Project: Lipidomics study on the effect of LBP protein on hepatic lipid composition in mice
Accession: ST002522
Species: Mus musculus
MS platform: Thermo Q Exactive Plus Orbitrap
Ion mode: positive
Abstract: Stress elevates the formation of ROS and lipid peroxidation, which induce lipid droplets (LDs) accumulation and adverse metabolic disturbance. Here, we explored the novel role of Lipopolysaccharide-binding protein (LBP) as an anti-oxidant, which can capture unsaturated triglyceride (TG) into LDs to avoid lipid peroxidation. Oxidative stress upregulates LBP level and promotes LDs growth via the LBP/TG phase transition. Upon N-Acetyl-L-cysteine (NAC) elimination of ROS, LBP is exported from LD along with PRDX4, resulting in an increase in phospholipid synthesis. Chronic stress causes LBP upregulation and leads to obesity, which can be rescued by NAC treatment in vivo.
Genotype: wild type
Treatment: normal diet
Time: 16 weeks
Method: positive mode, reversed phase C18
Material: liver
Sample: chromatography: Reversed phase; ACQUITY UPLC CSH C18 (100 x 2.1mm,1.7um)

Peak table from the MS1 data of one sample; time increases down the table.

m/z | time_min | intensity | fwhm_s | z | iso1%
212.7000 | 19.54 | 6.6e4 | 38 | - | -
227.2133 | 19.54 | 6.4e4 | 11 | - | -
226.9524 | 19.54 | 6.4e4 | 7 | - | -
281.2486 | 19.56 | 4.7e5 | 196 | - | -
478.3912 | 19.56 | 3.0e5 | 37 | - | -
1664.4975 | 19.56 | 2.6e5 | 10 | 1 | 103
852.8816 | 19.56 | 1.8e5 | 14 | - | -
263.2016 | 19.56 | 1.3e5 | 53 | - | -
1687.5700 | 19.56 | 1.1e5 | 5 | - | -
476.3084 | 19.56 | 1.0e5 | 114 | - | -
844.7485 | 19.56 | 9.8e4 | 40 | - | -
571.4635 | 19.56 | 9.3e4 | 22 | - | -
283.1763 | 19.56 | 9.3e4 | 53 | - | -
316.2129 | 19.56 | 7.8e4 | 20 | - | -
247.1700 | 19.56 | 7.6e4 | 34 | - | -
331.0033 | 19.56 | 7.4e4 | 30 | - | -
1008.6593 | 19.56 | 7.4e4 | 14 | - | -
425.3661 | 19.56 | 7.4e4 | 10 | - | -
285.2435 | 19.59 | 2.1e5 | 166 | - | -
301.5409 | 19.59 | 1.7e5 | 25 | - | -
926.7509 | 19.59 | 1.1e5 | 18 | - | -
957.8567 | 19.59 | 9.1e4 | 34 | - | -
251.2379 | 19.59 | 9.1e4 | 125 | - | -
203.0922 | 19.59 | 8.5e4 | 27 | - | -
213.6998 | 19.59 | 7.6e4 | 5 | - | -
205.1233 | 19.59 | 6.9e4 | 27 | - | -
227.1763 | 19.59 | 6.8e4 | 11 | - | -
392.2892 | 19.61 | 2.7e5 | 163 | - | -
213.1493 | 19.61 | 9.1e4 | 99 | - | -
232.1178 | 19.61 | 8.7e4 | 18 | - | -
483.4107 | 19.61 | 8.2e4 | 45 | - | -
917.7194 | 19.61 | 7.4e4 | 7 | - | -
909.7888 | 19.63 | 8.9e4 | 67 | - | -
250.9887 | 19.63 | 8.0e4 | 10 | - | -
211.1701 | 19.63 | 7.5e4 | 19 | - | -
276.1969 | 19.63 | 6.5e4 | 20 | - | -
540.4495 | 19.65 | 1.5e5 | 124 | - | -
307.1914 | 19.65 | 1.4e5 | 132 | - | -
280.2646 | 19.65 | 1.3e5 | 143 | - | -
979.9506 | 19.65 | 1.1e5 | 14 | - | -
766.5841 | 19.65 | 9.4e4 | 57 | - | -
279.1964 | 19.65 | 9.3e4 | 128 | - | -
360.2758 | 19.65 | 8.2e4 | 20 | - | -
300.2180 | 19.65 | 7.0e4 | 25 | - | -
233.2274 | 19.65 | 6.6e4 | 25 | - | -
301.1424 | 19.68 | 1.0e5 | 56 | - | -
225.1130 | 19.68 | 9.2e4 | 61 | - | -
588.4771 | 19.68 | 7.2e4 | 12 | - | -
915.8299 | 19.68 | 6.7e4 | 7 | - | -
993.9641 | 19.68 | 6.3e4 | 8 | - | -
227.2072 | 19.70 | 1.0e5 | 90 | - | -
302.2338 | 19.70 | 9.3e4 | 23 | - | -
215.1652 | 19.70 | 7.4e4 | 9 | - | -
287.2420 | 19.70 | 6.8e4 | 18 | - | -
439.3438 | 19.70 | 6.5e4 | 7 | - | -
941.7333 | 19.72 | 8.7e4 | 49 | - | -
532.4230 | 19.75 | 8.9e4 | 8 | - | -
688.5948 | 19.75 | 8.0e4 | 22 | - | -
292.2282 | 19.75 | 6.6e4 | 11 | - | -
371.2805 | 19.77 | 9.8e4 | 128 | - | -
339.2540 | 19.77 | 8.4e4 | 14 | - | -
476.3603 | 19.77 | 7.5e4 | 16 | - | -
223.1338 | 19.79 | 8.6e4 | 23 | - | -
219.1754 | 19.79 | 8.3e4 | 18 | - | -
211.0974 | 19.79 | 7.1e4 | 24 | - | -
397.3115 | 19.81 | 7.5e4 | 30 | - | -
234.1347 | 19.81 | 7.3e4 | 15 | - | -
957.8575 | 19.81 | 6.8e4 | 10 | - | -
458.3497 | 19.81 | 6.3e4 | 12 | - | -
251.1287 | 19.81 | 6.1e4 | 11 | - | -
216.9236 | 19.81 | 5.3e4 | 16 | - | -
613.5630 | 19.84 | 1.5e5 | 121 | - | -
237.1495 | 19.84 | 9.7e4 | 37 | - | -
447.3497 | 19.84 | 7.9e4 | 16 | - | -
270.2439 | 19.84 | 6.4e4 | 16 | - | -
328.2580 | 19.86 | 1.3e5 | 101 | - | -
483.3703 | 19.86 | 1.0e5 | 39 | - | -
397.2968 | 19.86 | 7.1e4 | 15 | - | -
979.6238 | 19.86 | 6.6e4 | 8 | - | -
300.2179 | 19.86 | 6.3e4 | 12 | - | -
225.2223 | 19.88 | 1.1e5 | 166 | - | -
251.1651 | 19.88 | 8.8e4 | 25 | - | -
532.4231 | 19.88 | 8.4e4 | 12 | - | -
358.2600 | 19.88 | 7.9e4 | 11 | - | -
404.3023 | 19.88 | 6.4e4 | 14 | - | -
656.5860 | 19.90 | 8.6e4 | 15 | - | -
584.5276 | 19.90 | 7.3e4 | 16 | - | -
287.1503 | 19.90 | 5.9e4 | 16 | - | -
226.9524 | 19.93 | 8.8e4 | 23 | - | -
413.2680 | 19.95 | 1.9e5 | 52 | - | -
268.1998 | 19.97 | 9.2e4 | 34 | - | -
401.3433 | 19.97 | 8.5e4 | 16 | - | -
546.4390 | 19.97 | 7.6e4 | 12 | - | -
316.2494 | 19.97 | 7.5e4 | 11 | - | -
681.4877 | 19.97 | 7.0e4 | 35 | - | -
910.7953 | 19.97 | 6.7e4 | 14 | - | -
283.1548 | 19.97 | 6.6e4 | 10 | - | -
311.1274 | 19.99 | 2.7e5 | 133 | - | -
846.7572 | 19.99 | 1.5e5 | 11 | - | -
331.2855 | 19.99 | 9.7e4 | 129 | - | -
271.1551 | 19.99 | 8.1e4 | 30 | - | -
609.4559 | 19.99 | 6.4e4 | 11 | - | -
853.7302 | 20.02 | 9.4e5 | 9 | 1 | 58
827.7146 | 20.02 | 7.5e5 | 7 | 1 | 57
295.2643 | 20.02 | 1.4e5 | 91 | - | -
327.2178 | 20.02 | 1.2e5 | 90 | - | -
330.3015 | 20.02 | 1.2e5 | 179 | - | -
629.5578 | 20.02 | 8.1e4 | 42 | - | -
874.7896 | 20.04 | 4.4e5 | 8 | 1 | 72
523.4748 | 20.04 | 2.3e5 | 7 | - | -
932.8678 | 20.04 | 2.2e5 | 13 | - | -
371.3171 | 20.04 | 1.2e5 | 14 | - | -
399.3487 | 20.04 | 1.1e5 | 10 | - | -
871.7190 | 20.06 | 9.0e5 | 5 | 1 | 65
810.7587 | 20.06 | 7.1e5 | 5 | 1 | 56
206.4408 | 20.06 | 6.5e5 | 5 | - | -
212.6939 | 20.06 | 5.1e5 | 5 | - | -
891.8170 | 20.06 | 4.2e5 | 4 | - | -
212.9448 | 20.06 | 3.4e5 | 5 | - | -
960.9005 | 20.06 | 3.1e5 | 8 | 1 | 88
903.8215 | 20.06 | 2.9e5 | 4 | - | -
946.8839 | 20.06 | 2.9e5 | 5 | - | -
235.1702 | 20.06 | 1.4e5 | 152 | - | -
325.2021 | 20.06 | 1.0e5 | 131 | - | -
577.5216 | 20.08 | 9.5e5 | 8 | 1 | 48
206.1962 | 20.08 | 7.1e5 | 5 | - | -
843.7446 | 20.08 | 4.8e5 | 8 | - | -
263.2380 | 20.08 | 4.2e5 | 170 | - | -
206.4470 | 20.08 | 3.7e5 | 4 | - | -
282.2802 | 20.08 | 3.1e5 | 154 | - | -
979.6248 | 20.08 | 2.4e5 | 4 | - | -
424.3651 | 20.08 | 1.9e5 | 81 | - | -
285.1550 | 20.08 | 1.8e5 | 60 | - | -
357.3014 | 20.08 | 1.4e5 | 24 | - | -
217.1960 | 20.08 | 1.4e5 | 155 | - | -
399.3274 | 20.08 | 1.3e5 | 151 | - | -
302.3065 | 20.08 | 1.2e5 | 49 | - | -
315.2543 | 20.08 | 1.1e5 | 13 | - | -
899.7516 | 20.10 | 7.7e5 | 5 | 1 | 62
605.5532 | 20.10 | 6.9e5 | 8 | 1 | 46
219.7015 | 20.10 | 6.8e5 | 7 | - | -
1713.5859 | 20.10 | 5.6e5 | 7 | - | -
1659.5424 | 20.10 | 4.9e5 | 5 | 1 | 125
219.9524 | 20.10 | 4.2e5 | 7 | - | -
219.7081 | 20.10 | 4.1e5 | 8 | - | -
314.2786 | 20.10 | 3.0e5 | 167 | - | -
942.7372 | 20.10 | 2.5e5 | 5 | - | -
269.2485 | 20.10 | 2.2e5 | 116 | - | -
342.1927 | 20.10 | 1.7e5 | 17 | - | -
614.5744 | 20.10 | 1.6e5 | 99 | - | -
221.1912 | 20.10 | 1.2e5 | 46 | - | -
282.2520 | 20.10 | 1.1e5 | 140 | - | -
327.2905 | 20.10 | 1.1e5 | 97 | - | -
230.2488 | 20.10 | 1.1e5 | 95 | - | -
421.0267 | 20.10 | 1.0e5 | 65 | - | -
233.2274 | 20.10 | 9.9e4 | 12 | - | -
391.2857 | 20.13 | 9.9e5 | 168 | - | -
892.8363 | 20.13 | 9.6e5 | 9 | - | -
1715.6039 | 20.13 | 8.8e5 | 5 | 1 | 110
213.4549 | 20.13 | 8.4e5 | 5 | - | -
925.7464 | 20.13 | 5.2e5 | 8 | - | -
956.8516 | 20.13 | 4.4e5 | 7 | 1 | 64
915.7166 | 20.13 | 4.2e5 | 7 | 1 | 66
919.8482 | 20.13 | 3.6e5 | 8 | - | -
237.0840 | 20.13 | 2.8e5 | 139 | - | -
235.2066 | 20.13 | 2.8e5 | 177 | - | -
214.4365 | 20.13 | 2.4e5 | 11 | - | -
664.4612 | 20.13 | 2.2e5 | 154 | - | -
383.3181 | 20.13 | 1.8e5 | 34 | - | -
614.4871 | 20.13 | 1.5e5 | 30 | - | -
420.9907 | 20.13 | 1.5e5 | 124 | - | -
239.1288 | 20.13 | 1.5e5 | 22 | - | -
251.2380 | 20.13 | 9.6e4 | 22 | - | -
1747.5785 | 20.15 | 5.8e5 | 5 | - | -
871.7753 | 20.15 | 5.1e5 | 5 | 1 | 71
976.9306 | 20.15 | 4.5e5 | 8 | - | -
612.5594 | 20.15 | 3.0e5 | 167 | - | -
1746.5777 | 20.15 | 2.8e5 | 5 | - | -
1741.6185 | 20.15 | 2.1e5 | 5 | - | -
211.1337 | 20.15 | 2.0e5 | 13 | - | -
316.2858 | 20.15 | 2.0e5 | 178 | - | -
283.2642 | 20.15 | 1.9e5 | 114 | - | -
269.1757 | 20.15 | 1.4e5 | 56 | - | -
246.2437 | 20.15 | 1.4e5 | 16 | - | -
356.2894 | 20.15 | 1.3e5 | 21 | - | -
239.1652 | 20.15 | 1.3e5 | 28 | - | -
638.5755 | 20.15 | 1.1e5 | 65 | - | -
569.9084 | 20.15 | 1.0e5 | 42 | - | -
211.0971 | 20.15 | 9.3e4 | 12 | - | -
220.2122 | 20.17 | 8.6e5 | 5 | - | -
220.4562 | 20.17 | 7.1e5 | 5 | - | -
220.4630 | 20.17 | 5.5e5 | 5 | - | -
943.7485 | 20.17 | 4.8e5 | 7 | 1 | 45
984.8842 | 20.17 | 3.7e5 | 8 | 1 | 91
294.1497 | 20.17 | 2.2e5 | 120 | - | -
337.2750 | 20.17 | 1.7e5 | 53 | - | -
329.2699 | 20.17 | 1.2e5 | 159 | - | -
253.2536 | 20.17 | 1.2e5 | 157 | - | -
202.1083 | 20.17 | 9.4e4 | 15 | - | -
899.8062 | 20.19 | 3.1e5 | 4 | - | -
